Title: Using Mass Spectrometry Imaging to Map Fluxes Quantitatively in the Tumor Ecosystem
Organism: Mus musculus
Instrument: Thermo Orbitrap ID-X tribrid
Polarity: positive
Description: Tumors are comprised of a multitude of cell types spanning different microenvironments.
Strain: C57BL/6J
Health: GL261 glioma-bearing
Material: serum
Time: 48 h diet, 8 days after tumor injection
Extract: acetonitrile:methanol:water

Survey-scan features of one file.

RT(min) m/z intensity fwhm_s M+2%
7.02 113.071 4.9e5 13 -
7.02 114.074 4.5e5 13 -
7.02 164.093 3.3e5 13 -
7.02 181.120 3.0e5 13 -
7.02 115.087 2.5e5 13 -
7.02 200.092 2.2e5 11 -
7.02 116.071 2.0e5 15 14
7.09 241.031 9.8e5 13 7
7.24 88.112 1.1e6 24 -
7.24 130.159 1.0e6 31 -
7.31 88.112 1.0e6 9 -
7.42 122.096 3.5e6 24 -
7.53 110.071 2.5e6 33 -
7.53 88.112 1.1e6 38 -
7.64 122.096 3.3e6 9 -
7.64 144.982 1.9e6 33 -
7.75 110.071 2.2e6 18 -
7.79 102.128 1.0e6 44 -
7.79 146.980 8.9e5 46 -
7.82 427.095 2.7e5 13 5
7.86 156.077 3.3e6 13 -
7.90 106.086 8.4e5 7 -
8.01 88.076 4.9e5 20 -
8.04 106.086 3.2e6 15 -
8.08 122.096 3.2e6 26 -
8.08 88.112 7.3e5 9 -
8.08 142.939 2.0e5 13 -
8.12 106.086 3.0e6 16 -
8.19 198.953 3.9e5 57 -
8.19 236.938 2.0e5 190 -
8.23 176.971 5.5e6 7 -
8.30 158.961 1.0e6 39 -
8.30 193.998 8.3e5 15 1
8.34 176.971 1.0e7 41 1
8.34 98.984 3.8e5 39 -
8.37 352.935 3.5e6 41 2
8.37 528.899 4.4e5 46 3
8.44 102.128 9.1e5 43 -
8.44 704.863 1.9e5 70 4
8.48 122.096 2.9e6 15 -
8.48 146.980 8.1e5 92 -
8.51 144.982 1.7e6 90 -
8.55 88.112 9.0e5 26 -
8.66 212.095 5.4e5 103 -
9.06 122.096 2.6e6 35 -
9.10 88.112 8.1e5 16 -
9.10 212.095 3.8e5 44 -
9.14 104.107 7.7e5 7 -
9.21 104.107 5.7e6 9 -
9.21 74.096 2.7e5 134 -
9.36 104.107 2.8e7 9 1
9.43 104.107 3.5e7 15 1
9.43 105.110 3.1e6 13 1
9.43 92.037 2.7e5 189 -
9.50 157.097 6.0e5 20 -
9.61 122.096 2.4e6 11 -
9.65 104.107 1.7e7 9 -
9.72 104.107 4.6e6 7 -
9.76 79.042 1.8e5 223 -
9.91 176.971 4.3e6 40 -
9.91 138.091 3.0e5 243 -
9.98 203.150 5.5e5 18 2
10.20 189.160 2.8e5 13 -
10.32 146.980 7.6e5 56 -
10.61 144.982 1.6e6 20 -
10.61 116.071 2.9e5 16 7
10.61 133.097 2.7e5 16 8
10.69 198.953 4.0e5 111 -
10.76 146.980 7.8e5 64 -
10.88 144.982 1.5e6 11 -
10.95 122.096 2.0e6 31 -
11.02 198.953 4.0e5 29 -
11.25 147.113 1.8e6 7 -
11.28 130.086 2.1e6 7 -
11.32 84.081 2.8e6 13 -
11.39 147.113 7.0e6 13 -
11.39 130.086 3.9e6 13 -
11.43 122.096 1.8e6 22 -
11.43 212.095 1.6e6 22 4
11.47 84.081 2.6e6 11 -
11.62 198.953 4.0e5 24 -
11.80 175.119 6.5e6 15 -
11.80 176.122 2.3e6 15 14
11.80 144.982 1.7e6 13 -
11.80 146.980 7.8e5 47 -
11.80 145.134 2.2e5 362 -
11.80 179.132 2.2e5 15 15
11.80 158.092 1.8e5 15 -
11.80 116.071 1.8e5 15 3
11.87 122.096 1.8e6 33 -
11.91 144.982 1.6e6 11 -
12.06 212.095 4.3e5 29 -
12.24 176.971 3.8e6 44 -
12.24 198.953 4.4e5 20 -
12.35 198.953 4.6e5 9 -
12.39 160.076 9.3e5 13 -
12.62 122.096 1.5e6 33 -
12.62 212.095 3.7e5 16 -
12.65 160.076 1.5e6 40 -
12.80 176.971 3.6e6 36 -
